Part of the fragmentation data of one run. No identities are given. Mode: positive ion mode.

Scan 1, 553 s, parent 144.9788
mass_to_charge = np.array([85.0376, 104.0463, 121.9657, 123.9640, 131.9610, 144.9814])
rel = np.array([0.02, 0.03, 1.00, 0.10, 0.04, 0.28])

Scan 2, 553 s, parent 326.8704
mass_to_charge = np.array([80.9479, 90.9764, 119.0521, 123.0436, 134.9774, 158.9648, 162.8586, 183.0641, 197.0768, 201.0399, 233.8920, 239.1972, 245.2219, 258.8855, 261.8904, 263.8862, 279.9072, 281.8432, 283.1464, 285.8311, 325.1417, 325.2949])
rel = np.array([0.06, 1.00, 0.05, 0.06, 0.06, 0.54, 0.08, 0.05, 0.09, 0.05, 0.06, 0.05, 0.05, 0.09, 0.15, 0.05, 0.10, 0.05, 0.05, 0.07, 0.06, 0.07])

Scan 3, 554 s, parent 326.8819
mass_to_charge = np.array([80.9461, 90.9762, 91.9777, 126.0648, 149.1318, 158.9648, 178.0231, 190.0166, 190.9770, 193.0825, 198.9926, 233.9060, 237.1200, 243.8859, 261.1443, 261.8963, 279.9085, 280.9020, 287.1232, 302.9604, 305.9471, 325.1983])
rel = np.array([0.07, 1.00, 0.08, 0.04, 0.06, 0.43, 0.04, 0.04, 0.09, 0.04, 0.06, 0.05, 0.07, 0.05, 0.05, 0.08, 0.06, 0.04, 0.05, 0.09, 0.09, 0.05])

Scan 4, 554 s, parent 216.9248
mass_to_charge = np.array([80.9460, 90.9769, 133.0779, 173.0558, 175.9627, 202.1112, 215.1061])
rel = np.array([1.00, 0.47, 0.55, 0.45, 0.55, 0.40, 0.49])

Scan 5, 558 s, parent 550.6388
mass_to_charge = np.array([80.9491, 87.0432, 87.9720, 90.9782, 152.0169, 158.9633, 178.0045, 184.8805, 186.8940, 212.0380, 216.9245, 282.9788, 297.9680, 298.3483, 305.2910, 324.9012, 343.2361, 345.1719, 383.0175, 473.4540, 477.9497, 515.1908])
rel = np.array([0.23, 0.22, 0.13, 0.25, 0.15, 0.18, 0.20, 0.14, 0.19, 0.14, 0.13, 0.20, 0.15, 1.00, 0.16, 0.19, 0.14, 0.14, 0.17, 0.23, 0.25, 0.14])

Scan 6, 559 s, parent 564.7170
mass_to_charge = np.array([90.9762, 152.0132, 158.9613, 162.9151, 191.0180, 226.9537, 282.2795, 284.8164, 294.9367, 310.3128, 352.8103, 362.9238, 395.2018, 397.1464, 430.9194, 440.9676, 518.3730, 561.3218, 561.3878, 561.5704, 562.3871, 564.7161])
rel = np.array([0.16, 0.19, 0.31, 0.12, 0.12, 1.00, 0.23, 0.25, 0.15, 0.48, 0.16, 0.15, 0.14, 0.14, 0.15, 0.11, 0.14, 0.25, 0.17, 0.12, 0.14, 0.84])

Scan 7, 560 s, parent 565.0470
mass_to_charge = np.array([80.9447, 158.9643, 168.0495, 169.0325, 184.8912, 190.9054, 206.9128, 226.9502, 232.0409, 281.2974, 282.2787, 283.2624, 283.2890, 284.8184, 285.8192, 310.3123, 352.7995, 561.4047, 562.3324, 563.3175, 563.3867, 565.0511])
rel = np.array([0.13, 0.69, 0.14, 0.14, 0.32, 0.12, 0.12, 0.74, 0.11, 0.17, 0.36, 0.16, 0.14, 0.27, 0.19, 0.39, 0.18, 0.12, 0.26, 0.17, 0.32, 1.00])

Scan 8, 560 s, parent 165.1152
mass_to_charge = np.array([83.0587, 123.0688, 124.0873, 125.0797, 137.1049, 148.0868, 149.0798, 150.1130])
rel = np.array([0.11, 0.07, 1.00, 0.11, 0.08, 0.17, 0.06, 0.06])

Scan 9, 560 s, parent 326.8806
mass_to_charge = np.array([80.9496, 90.9768, 91.9831, 122.9771, 158.9223, 158.9643, 184.8734, 186.9602, 190.9062, 191.0076, 194.8659, 196.1764, 203.1133, 243.8878, 249.1527, 253.0946, 261.8886, 263.8876, 271.1090, 278.9123, 282.8206, 325.1736])
rel = np.array([0.05, 1.00, 0.06, 0.05, 0.05, 0.75, 0.05, 0.05, 0.15, 0.04, 0.05, 0.04, 0.04, 0.04, 0.04, 0.04, 0.08, 0.07, 0.05, 0.05, 0.06, 0.06])

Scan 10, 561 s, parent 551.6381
mass_to_charge = np.array([90.9731, 128.9525, 140.9692, 158.9646, 169.0315, 175.9548, 184.8885, 200.1238, 215.0055, 216.9223, 218.9089, 226.9464, 282.2794, 298.3452, 348.9761, 381.0521, 383.0078, 386.0905, 419.0620, 466.8978, 548.3441, 549.5953])
rel = np.array([0.18, 0.16, 0.16, 0.30, 0.16, 0.14, 0.14, 0.29, 0.14, 0.67, 0.21, 0.36, 0.20, 1.00, 0.15, 0.15, 0.22, 0.14, 0.17, 0.21, 0.15, 0.23])

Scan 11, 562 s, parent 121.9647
mass_to_charge = np.array([121.9651, 122.0618, 122.0721, 122.0954])
rel = np.array([1.00, 0.13, 0.14, 0.17])

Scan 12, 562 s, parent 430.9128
mass_to_charge = np.array([83.0833, 90.9751, 124.0361, 135.0049, 147.0505, 158.9675, 179.1029, 184.8886, 218.9204, 226.9488, 228.9599, 265.0624, 286.9741, 299.1650, 320.8351, 361.2480, 428.3028, 428.7241, 428.9528, 429.1857, 429.2230, 429.2767])
rel = np.array([0.12, 0.23, 0.12, 0.10, 0.07, 0.11, 0.08, 0.22, 0.09, 1.00, 0.08, 0.06, 0.07, 0.08, 0.11, 0.11, 0.09, 0.08, 0.07, 0.07, 0.12, 0.24])

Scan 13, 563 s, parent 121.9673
mass_to_charge = np.array([80.0441, 104.9591, 121.9652])
rel = np.array([0.16, 0.14, 1.00])

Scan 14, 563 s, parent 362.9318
mass_to_charge = np.array([90.9754, 158.9405, 158.9610, 170.0287, 177.0892, 183.0452, 184.9022, 216.9206, 221.1203, 226.9503, 227.9538, 296.9903, 307.1131, 340.3493, 361.1548, 361.2163])
rel = np.array([0.39, 0.06, 0.12, 0.09, 0.05, 0.06, 0.08, 0.08, 0.05, 1.00, 0.05, 0.05, 0.09, 0.08, 0.05, 0.07])

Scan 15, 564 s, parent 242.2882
mass_to_charge = np.array([90.9753, 110.8462, 125.0353, 127.1471, 133.9738, 173.9893, 184.8917, 215.0826])
rel = np.array([0.36, 0.43, 0.28, 0.52, 0.44, 0.52, 1.00, 0.33])

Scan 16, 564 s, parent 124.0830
mass_to_charge = np.array([83.0597, 112.8788, 124.0865])
rel = np.array([0.01, 0.01, 1.00])

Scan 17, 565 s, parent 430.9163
mass_to_charge = np.array([85.0300, 90.9757, 135.0022, 158.9637, 182.0206, 192.9453, 211.1327, 216.9333, 226.9513, 227.9628, 286.8089, 289.1227, 292.1371, 295.1198, 317.8755, 363.9412, 402.2407, 411.3607, 428.3193, 429.1888, 429.2877, 429.3211])
rel = np.array([0.09, 0.61, 0.08, 0.15, 0.12, 0.13, 0.09, 0.09, 1.00, 0.11, 0.08, 0.09, 0.11, 0.12, 0.08, 0.10, 0.10, 0.09, 0.09, 0.09, 0.42, 0.11])

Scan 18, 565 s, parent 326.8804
mass_to_charge = np.array([90.9756, 107.0086, 120.9858, 137.0562, 158.8983, 158.9627, 159.9709, 165.1184, 171.0924, 187.2225, 189.0129, 190.9008, 191.9067, 212.8845, 251.9071, 253.1450, 255.1307, 258.9510, 265.2505, 286.9866, 307.1833, 325.0864])
rel = np.array([1.00, 0.04, 0.05, 0.05, 0.06, 0.97, 0.06, 0.05, 0.04, 0.05, 0.04, 0.12, 0.04, 0.06, 0.06, 0.04, 0.08, 0.05, 0.05, 0.05, 0.04, 0.04])

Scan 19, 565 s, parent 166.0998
mass_to_charge = np.array([84.0430, 108.0612, 109.0869, 124.0861, 125.0832, 149.0708, 150.0959, 166.0973])
rel = np.array([0.09, 0.04, 0.04, 0.77, 0.15, 0.03, 0.03, 1.00])

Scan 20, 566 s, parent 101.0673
mass_to_charge = np.array([83.0789, 101.0705])
rel = np.array([0.05, 1.00])

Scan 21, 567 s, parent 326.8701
mass_to_charge = np.array([90.9449, 90.9765, 108.9913, 120.9856, 155.9646, 158.9628, 178.9031, 190.0158, 190.8980, 190.9767, 191.0117, 215.8688, 216.9757, 217.9039, 230.8971, 232.9069, 233.8998, 236.8916, 238.8804, 245.8772, 280.8813, 284.3027])
rel = np.array([0.03, 1.00, 0.04, 0.05, 0.04, 0.48, 0.03, 0.04, 0.15, 0.03, 0.04, 0.03, 0.03, 0.03, 0.03, 0.03, 0.03, 0.03, 0.03, 0.04, 0.05, 0.03])

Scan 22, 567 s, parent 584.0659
mass_to_charge = np.array([90.9767, 147.9983, 157.1213, 184.8954, 185.8900, 190.9003, 226.9519, 250.8707, 250.9969, 322.2062, 368.9624, 372.1727, 376.8694, 389.9206, 390.9462, 502.9289, 516.9377, 558.0043, 581.2715, 581.5366, 582.3700, 584.0623])
rel = np.array([0.21, 0.11, 0.33, 0.10, 0.14, 0.29, 0.15, 0.11, 0.13, 0.13, 0.15, 0.15, 0.15, 0.13, 0.13, 0.12, 0.11, 0.18, 0.24, 0.13, 0.75, 1.00])

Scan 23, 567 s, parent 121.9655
mass_to_charge = np.array([98.9527, 105.0720, 121.9662])
rel = np.array([0.12, 0.12, 1.00])

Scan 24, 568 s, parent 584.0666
mass_to_charge = np.array([136.0400, 158.9629, 184.8917, 186.1279, 204.9231, 226.9484, 258.8919, 263.9594, 357.0575, 399.9356, 432.8752, 444.8802, 454.1309, 457.9846, 537.0413, 544.9760, 550.6202, 558.0133, 579.4350, 581.3483, 582.3156, 582.3751])
rel = np.array([0.44, 0.54, 1.00, 0.41, 0.44, 0.52, 0.41, 0.60, 0.49, 0.49, 0.46, 0.44, 0.59, 0.44, 0.46, 0.51, 0.54, 0.46, 0.57, 0.83, 0.51, 0.95])

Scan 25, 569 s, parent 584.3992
mass_to_charge = np.array([80.9472, 81.0311, 82.0572, 217.9419, 226.9480, 232.9530, 261.8490, 270.1489, 371.2518, 399.9267, 413.0671, 416.7283, 494.8929, 545.5735, 550.3111, 558.0096, 568.2742, 572.0652, 578.8602, 582.3672, 582.8625, 584.3976])
rel = np.array([0.35, 0.11, 0.10, 0.17, 0.34, 0.12, 0.12, 0.13, 0.16, 0.13, 0.11, 0.13, 0.14, 0.11, 0.13, 0.15, 0.15, 0.11, 0.14, 0.46, 0.29, 1.00])

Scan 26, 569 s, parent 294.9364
mass_to_charge = np.array([90.9763, 92.9727, 131.0608, 148.0078, 158.9641, 182.8915, 191.0090, 223.0342, 226.8971, 226.9517, 249.9203, 252.9856, 254.0593, 268.0755, 293.1733, 293.2977])
rel = np.array([1.00, 0.07, 0.09, 0.07, 0.51, 0.05, 0.08, 0.06, 0.12, 0.55, 0.05, 0.10, 0.09, 0.07, 0.08, 0.08])

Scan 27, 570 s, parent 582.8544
mass_to_charge = np.array([80.9480, 87.0438, 131.9030, 157.1227, 158.9698, 175.0324, 190.9043, 206.1346, 211.0341, 213.0153, 216.9296, 263.9641, 276.0454, 281.2919, 310.8398, 333.1497, 358.2469, 365.9551, 383.2727, 389.9818, 570.3848, 579.6688])
rel = np.array([1.00, 0.55, 0.52, 0.71, 0.52, 0.42, 0.40, 0.39, 0.42, 0.45, 0.52, 0.47, 0.42, 0.52, 0.81, 0.44, 0.53, 0.42, 0.42, 0.40, 0.50, 0.47])

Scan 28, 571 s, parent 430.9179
mass_to_charge = np.array([87.9771, 90.9759, 124.0442, 140.9689, 146.9980, 158.9619, 191.9983, 216.8961, 226.9495, 227.9578, 233.0284, 256.0620, 258.9994, 259.1251, 295.8952, 300.9014, 304.9607, 319.1476, 364.0313, 404.9685, 428.3130, 429.2743])
rel = np.array([0.15, 0.24, 0.09, 0.06, 0.06, 0.33, 0.09, 0.07, 1.00, 0.09, 0.09, 0.07, 0.09, 0.08, 0.07, 0.08, 0.10, 0.07, 0.10, 0.08, 0.28, 0.13])

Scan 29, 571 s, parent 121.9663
mass_to_charge = np.array([98.9483, 121.9670])
rel = np.array([0.06, 1.00])

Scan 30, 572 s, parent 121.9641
mass_to_charge = np.array([80.9382, 83.0595, 106.0655, 121.9660])
rel = np.array([0.13, 0.13, 0.09, 1.00])

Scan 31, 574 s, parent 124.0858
mass_to_charge = np.array([82.0615, 83.0605, 116.9726, 124.0867])
rel = np.array([0.01, 0.03, 0.01, 1.00])

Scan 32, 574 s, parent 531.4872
mass_to_charge = np.array([80.9473, 90.9755, 104.9926, 116.0008, 123.0396, 158.9629, 185.8765, 185.8951, 190.9701, 191.0171, 226.9528, 227.9523, 241.9756, 256.0327, 360.8102, 388.8716, 414.8377, 515.5887, 529.4235, 529.4968, 529.5578, 531.4858])
rel = np.array([0.05, 0.15, 0.03, 0.05, 0.04, 0.13, 0.04, 0.03, 0.03, 0.05, 0.53, 0.09, 0.03, 0.04, 0.04, 0.03, 0.05, 0.04, 0.03, 0.04, 0.03, 1.00])

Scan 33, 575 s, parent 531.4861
mass_to_charge = np.array([90.9774, 101.0695, 111.9679, 148.0090, 158.8690, 158.9662, 184.8911, 190.9100, 226.9031, 226.9505, 247.0972, 294.9347, 311.9330, 315.9608, 360.8509, 362.9242, 413.1885, 456.0882, 465.2484, 529.2156, 529.4289, 531.4869])
rel = np.array([0.07, 0.02, 0.01, 0.02, 0.02, 0.05, 0.03, 0.02, 0.02, 0.26, 0.01, 0.02, 0.02, 0.02, 0.02, 0.01, 0.01, 0.02, 0.02, 0.02, 0.02, 1.00])

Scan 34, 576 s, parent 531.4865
mass_to_charge = np.array([90.9763, 158.9637, 162.9994, 168.0363, 174.9930, 190.0175, 207.8051, 216.9232, 226.9519, 227.9516, 228.9569, 279.9369, 292.9738, 307.1452, 331.9407, 362.9225, 365.1474, 461.0060, 489.2873, 528.2731, 529.3770, 531.4871])
rel = np.array([0.05, 0.05, 0.01, 0.01, 0.01, 0.01, 0.01, 0.02, 0.31, 0.01, 0.01, 0.01, 0.01, 0.01, 0.01, 0.02, 0.01, 0.01, 0.01, 0.01, 0.01, 1.00])

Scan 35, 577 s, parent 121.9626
mass_to_charge = np.array([80.9318, 121.9660])
rel = np.array([0.14, 1.00])

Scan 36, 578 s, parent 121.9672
mass_to_charge = np.array([80.9347, 95.0547, 121.9664])
rel = np.array([0.08, 0.08, 1.00])

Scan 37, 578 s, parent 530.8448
mass_to_charge = np.array([90.9764, 140.9771, 158.9647, 159.0075, 190.8819, 192.9197, 207.0279, 218.9238, 226.9149, 226.9510, 228.9160, 240.9808, 285.1255, 326.8868, 328.7852, 337.1957, 360.9839, 395.0209, 463.8075, 496.8334, 512.0788, 528.5519])
rel = np.array([0.24, 0.05, 0.44, 0.06, 0.07, 0.07, 0.05, 0.06, 0.12, 1.00, 0.07, 0.05, 0.05, 0.08, 0.06, 0.06, 0.06, 0.06, 0.06, 0.06, 0.06, 0.08])

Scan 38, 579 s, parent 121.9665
mass_to_charge = np.array([80.9372, 121.9660])
rel = np.array([0.04, 1.00])

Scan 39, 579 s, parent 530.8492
mass_to_charge = np.array([90.9776, 150.9329, 158.9646, 170.9697, 184.8830, 190.0503, 199.0866, 208.9129, 209.0951, 226.9500, 233.0257, 239.9681, 243.8491, 298.0313, 350.9969, 417.2667, 429.1256, 429.2652, 486.4362, 528.9752, 529.3305, 530.8475])
rel = np.array([0.14, 0.05, 0.21, 0.06, 0.06, 0.05, 0.06, 0.05, 0.06, 1.00, 0.05, 0.05, 0.05, 0.05, 0.06, 0.05, 0.05, 0.07, 0.05, 0.07, 0.07, 0.09])

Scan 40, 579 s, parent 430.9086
mass_to_charge = np.array([80.9460, 90.9756, 108.9883, 151.0136, 158.9661, 168.0419, 201.0513, 203.0336, 222.9771, 226.8880, 226.9511, 229.8129, 261.1010, 265.9507, 295.0136, 299.1962, 301.1922, 365.0795, 372.9968, 428.3110, 429.2747, 429.3163])
rel = np.array([0.06, 0.37, 0.06, 0.08, 0.14, 0.05, 0.05, 0.07, 0.08, 0.06, 1.00, 0.05, 0.05, 0.06, 0.05, 0.06, 0.05, 0.05, 0.06, 0.06, 0.13, 0.11])

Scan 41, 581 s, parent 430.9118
mass_to_charge = np.array([90.9760, 92.9802, 107.9642, 158.9627, 163.0014, 176.9732, 184.8915, 190.0245, 190.9053, 216.9286, 226.9503, 227.9567, 228.0175, 237.1153, 299.1265, 350.0007, 362.9303, 363.1819, 367.1597, 429.2145, 429.2805, 429.3393])
rel = np.array([0.23, 0.04, 0.05, 0.20, 0.06, 0.04, 0.05, 0.06, 0.05, 0.05, 1.00, 0.13, 0.04, 0.04, 0.05, 0.04, 0.06, 0.06, 0.05, 0.04, 0.17, 0.06])

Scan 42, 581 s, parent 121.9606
mass_to_charge = np.array([83.0552])
rel = np.array([1.00])

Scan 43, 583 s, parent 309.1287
mass_to_charge = np.array([90.9758, 106.9470, 151.9831, 161.1351, 172.9765, 173.0185, 181.0848, 184.8910, 191.1842, 213.7895, 214.0889, 241.0107, 242.9180, 267.9969, 268.9952, 307.1169, 309.1289])
rel = np.array([0.08, 0.07, 0.06, 0.06, 0.05, 0.06, 0.07, 0.05, 0.06, 0.04, 0.07, 0.07, 0.07, 0.05, 0.06, 0.05, 1.00])

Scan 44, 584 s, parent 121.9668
mass_to_charge = np.array([118.9647, 121.9662])
rel = np.array([0.06, 1.00])

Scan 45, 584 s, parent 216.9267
mass_to_charge = np.array([80.9481, 90.9758, 149.0726, 161.0954, 174.0964, 177.0772, 178.1006])
rel = np.array([1.00, 0.50, 0.12, 0.12, 0.09, 0.10, 0.08])

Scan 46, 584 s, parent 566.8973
mass_to_charge = np.array([82.9638, 129.9896, 140.0668, 158.9337, 158.9636, 165.1693, 212.9842, 226.9511, 228.8910, 276.9606, 284.8125, 294.9375, 310.3141, 326.9459, 327.3362, 327.8766, 398.0348, 430.9121, 431.8833, 563.3663, 564.3834, 565.3190])
rel = np.array([0.09, 0.09, 0.09, 0.09, 0.15, 0.12, 0.09, 1.00, 0.12, 0.12, 0.14, 0.10, 0.16, 0.11, 0.12, 0.09, 0.10, 0.18, 0.11, 0.11, 0.11, 0.12])

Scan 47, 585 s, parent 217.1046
mass_to_charge = np.array([80.9317, 80.9485, 90.9755, 148.0894, 160.0986, 168.1522, 195.0714, 203.1144, 217.1054])
rel = np.array([0.11, 0.48, 0.37, 0.06, 0.07, 0.08, 0.08, 0.06, 1.00])

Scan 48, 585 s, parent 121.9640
mass_to_charge = np.array([121.8351, 121.9653, 122.0584, 122.0720, 122.0955])
rel = np.array([0.07, 1.00, 0.07, 0.08, 0.21])

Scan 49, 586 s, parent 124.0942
mass_to_charge = np.array([83.0609, 107.0635, 114.9801])
rel = np.array([0.96, 1.00, 0.56])

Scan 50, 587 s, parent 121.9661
mass_to_charge = np.array([91.9545, 121.9664])
rel = np.array([0.08, 1.00])

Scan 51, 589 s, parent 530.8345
mass_to_charge = np.array([90.9760, 120.9891, 158.9652, 213.9208, 216.9209, 226.9523, 227.9583, 235.9304, 235.9590, 241.9573, 251.1226, 276.0316, 291.1341, 324.9732, 359.0422, 392.2987, 459.9182, 462.9391, 463.1140, 477.3251, 493.0249, 508.3344])
rel = np.array([0.18, 0.07, 0.32, 0.05, 0.05, 1.00, 0.09, 0.05, 0.05, 0.06, 0.05, 0.06, 0.06, 0.05, 0.05, 0.06, 0.06, 0.07, 0.05, 0.05, 0.07, 0.07])

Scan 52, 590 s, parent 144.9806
mass_to_charge = np.array([121.9365, 121.9658, 123.9630, 131.9611, 144.9817])
rel = np.array([0.02, 1.00, 0.05, 0.10, 0.27])

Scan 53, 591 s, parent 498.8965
mass_to_charge = np.array([80.9461, 90.9763, 130.9680, 137.1005, 156.9535, 158.9626, 162.9048, 163.0011, 195.0607, 219.0744, 226.9513, 227.9516, 230.0251, 298.9755, 307.1580, 311.0086, 361.0071, 362.9303, 365.1968, 381.2212, 381.8973, 496.8311])
rel = np.array([0.05, 0.20, 0.05, 0.05, 0.05, 0.24, 0.06, 0.13, 0.06, 0.08, 1.00, 0.10, 0.07, 0.05, 0.05, 0.06, 0.07, 0.09, 0.06, 0.06, 0.07, 0.06])

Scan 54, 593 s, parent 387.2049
mass_to_charge = np.array([80.9484, 90.9789, 105.0029, 132.9695, 170.0343, 184.9838, 190.0190, 195.1085, 195.9678, 204.9847, 209.1444, 211.0933, 216.9270, 218.9233, 252.8770, 254.9880, 258.0071, 319.0059, 320.8773, 348.9722, 384.9655, 385.2597])
rel = np.array([0.52, 0.15, 0.15, 0.15, 0.21, 0.19, 0.37, 0.28, 0.21, 0.13, 0.23, 0.18, 0.24, 0.44, 0.29, 0.18, 0.13, 0.21, 0.16, 0.14, 0.15, 1.00])

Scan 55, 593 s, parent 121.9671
mass_to_charge = np.array([121.9658, 122.0887])
rel = np.array([1.00, 0.29])

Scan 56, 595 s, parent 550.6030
mass_to_charge = np.array([101.0732, 127.1434, 158.9679, 182.8955, 216.9230, 217.9298, 218.9241, 226.9055, 226.9516, 255.0653, 258.8590, 276.0401, 281.0059, 296.3343, 298.3503, 299.3524, 409.2317, 415.3363, 417.9745, 427.0704, 547.3777, 548.5369])
rel = np.array([0.10, 0.09, 0.10, 0.09, 0.34, 0.15, 0.09, 0.14, 0.20, 0.11, 0.10, 0.14, 0.10, 0.14, 1.00, 0.21, 0.10, 0.13, 0.14, 0.11, 0.16, 0.10])

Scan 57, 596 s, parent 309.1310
mass_to_charge = np.array([80.9468, 90.9785, 106.9486, 125.0192, 133.0965, 152.0056, 167.0687, 172.9827, 175.0375, 214.1615, 221.1175, 245.1300, 253.1440, 307.1177, 307.1536, 307.1844, 309.1342])
rel = np.array([0.14, 0.06, 0.07, 0.09, 0.14, 0.06, 0.08, 0.06, 0.07, 0.06, 0.13, 0.06, 0.05, 0.05, 0.05, 0.07, 1.00])

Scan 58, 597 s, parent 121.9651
mass_to_charge = np.array([120.9859, 121.9655, 122.0713, 122.0943])
rel = np.array([0.06, 1.00, 0.07, 0.27])

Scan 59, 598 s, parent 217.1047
mass_to_charge = np.array([80.8872, 80.9482, 90.9576, 90.9760, 133.0774, 199.1291, 215.1326, 217.1051])
rel = np.array([0.16, 0.21, 0.07, 0.43, 0.06, 0.06, 0.07, 1.00])

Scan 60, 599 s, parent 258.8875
mass_to_charge = np.array([87.9784, 90.9762, 105.0082, 120.9790, 128.1133, 147.0141, 148.0024, 160.0874, 176.1237, 190.0237, 190.8980, 191.0208, 193.0672, 198.0285, 257.1920])
rel = np.array([0.06, 1.00, 0.06, 0.05, 0.05, 0.04, 0.04, 0.05, 0.06, 0.11, 0.18, 0.08, 0.06, 0.04, 0.06])

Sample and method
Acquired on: impact
Sample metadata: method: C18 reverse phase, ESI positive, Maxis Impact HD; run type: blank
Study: Malawi Legume Study
